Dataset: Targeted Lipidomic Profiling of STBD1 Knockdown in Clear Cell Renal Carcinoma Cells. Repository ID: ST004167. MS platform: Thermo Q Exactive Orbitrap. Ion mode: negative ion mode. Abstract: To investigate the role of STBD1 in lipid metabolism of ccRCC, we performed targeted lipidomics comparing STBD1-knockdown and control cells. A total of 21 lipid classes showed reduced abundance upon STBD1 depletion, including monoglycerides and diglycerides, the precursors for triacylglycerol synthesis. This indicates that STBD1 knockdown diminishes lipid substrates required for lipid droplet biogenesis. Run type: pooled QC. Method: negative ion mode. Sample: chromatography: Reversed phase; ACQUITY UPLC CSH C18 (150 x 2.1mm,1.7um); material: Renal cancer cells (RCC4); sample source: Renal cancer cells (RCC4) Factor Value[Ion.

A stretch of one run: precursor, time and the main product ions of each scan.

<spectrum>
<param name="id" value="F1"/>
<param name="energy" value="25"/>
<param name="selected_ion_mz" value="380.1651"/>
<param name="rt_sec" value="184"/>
<mzs>99.9245 116.9269 117.9271 174.9556 278.3257 380.1602</mzs>
<intensities>10000 1396 784 480 513 5698</intensities>
</spectrum>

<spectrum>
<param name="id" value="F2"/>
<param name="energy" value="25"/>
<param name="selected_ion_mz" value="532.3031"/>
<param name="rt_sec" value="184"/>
<mzs>97.4772 104.9794 116.4046 117.8334 135.3977 196.0373 464.3137</mzs>
<intensities>1998 1153 1432 1287 1221 1250 10000</intensities>
</spectrum>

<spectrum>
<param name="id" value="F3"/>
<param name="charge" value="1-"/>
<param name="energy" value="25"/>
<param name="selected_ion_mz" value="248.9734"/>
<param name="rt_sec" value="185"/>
<mzs>112.9844 248.9731</mzs>
<intensities>94 10000</intensities>
</spectrum>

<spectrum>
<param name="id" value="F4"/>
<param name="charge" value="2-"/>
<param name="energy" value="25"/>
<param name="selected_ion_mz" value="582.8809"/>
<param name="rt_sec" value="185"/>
<mzs>97.4781 118.4598 181.9283 242.9432 313.5797 432.3365 444.7442 459.0947 803.8859 971.0542</mzs>
<intensities>10000 4248 4163 7617 4824 4084 5908 4021 5068 4783</intensities>
</spectrum>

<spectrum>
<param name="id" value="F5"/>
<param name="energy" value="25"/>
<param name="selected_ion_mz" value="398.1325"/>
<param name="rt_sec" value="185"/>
<mzs>78.9979 118.8984 138.9062 398.1296</mzs>
<intensities>2693 5039 2527 10000</intensities>
</spectrum>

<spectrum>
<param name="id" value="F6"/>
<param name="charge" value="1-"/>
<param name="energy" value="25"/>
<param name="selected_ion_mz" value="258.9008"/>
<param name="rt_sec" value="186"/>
<mzs>90.5995 97.4804 99.9239 146.9373 200.8584</mzs>
<intensities>825 1075 2576 1383 10000</intensities>
</spectrum>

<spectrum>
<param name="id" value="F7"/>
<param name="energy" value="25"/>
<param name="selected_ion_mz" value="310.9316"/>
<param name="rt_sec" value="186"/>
<mzs>146.9609 149.0965 174.9555</mzs>
<intensities>905 1086 10000</intensities>
</spectrum>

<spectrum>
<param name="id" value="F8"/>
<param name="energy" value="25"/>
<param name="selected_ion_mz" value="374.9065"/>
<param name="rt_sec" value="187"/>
<mzs>102.9549 104.0127 105.0340 226.9169</mzs>
<intensities>10000 3955 4072 3813</intensities>
</spectrum>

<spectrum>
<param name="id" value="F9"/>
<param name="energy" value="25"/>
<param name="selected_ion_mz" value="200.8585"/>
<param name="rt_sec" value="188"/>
<mzs>75.0067 97.0272 99.9243 139.1119 174.0666 183.1017 200.8588</mzs>
<intensities>682 287 1990 1315 304 587 10000</intensities>
</spectrum>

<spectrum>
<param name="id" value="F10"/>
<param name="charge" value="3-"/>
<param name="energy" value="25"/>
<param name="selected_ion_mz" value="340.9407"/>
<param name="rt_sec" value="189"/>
<mzs>97.4796 115.9193 118.3723 158.9747 159.2956 187.0484 222.8406 297.2436 325.0811 532.4053</mzs>
<intensities>3070 3777 2015 7196 2047 1871 10000 7273 2186 2228</intensities>
</spectrum>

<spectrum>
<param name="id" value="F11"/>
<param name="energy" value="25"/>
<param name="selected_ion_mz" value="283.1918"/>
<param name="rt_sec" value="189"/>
<mzs>108.9479 270.8270 283.1913</mzs>
<intensities>3699 3069 10000</intensities>
</spectrum>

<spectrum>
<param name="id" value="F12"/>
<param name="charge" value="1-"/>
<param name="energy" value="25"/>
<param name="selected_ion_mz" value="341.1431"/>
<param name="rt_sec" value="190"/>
<mzs>75.0068 99.9243 115.9194 116.9273 158.9751 169.1304 222.8413 297.2437 329.1431 341.1424</mzs>
<intensities>899 793 2712 3047 2041 759 2224 3379 823 10000</intensities>
</spectrum>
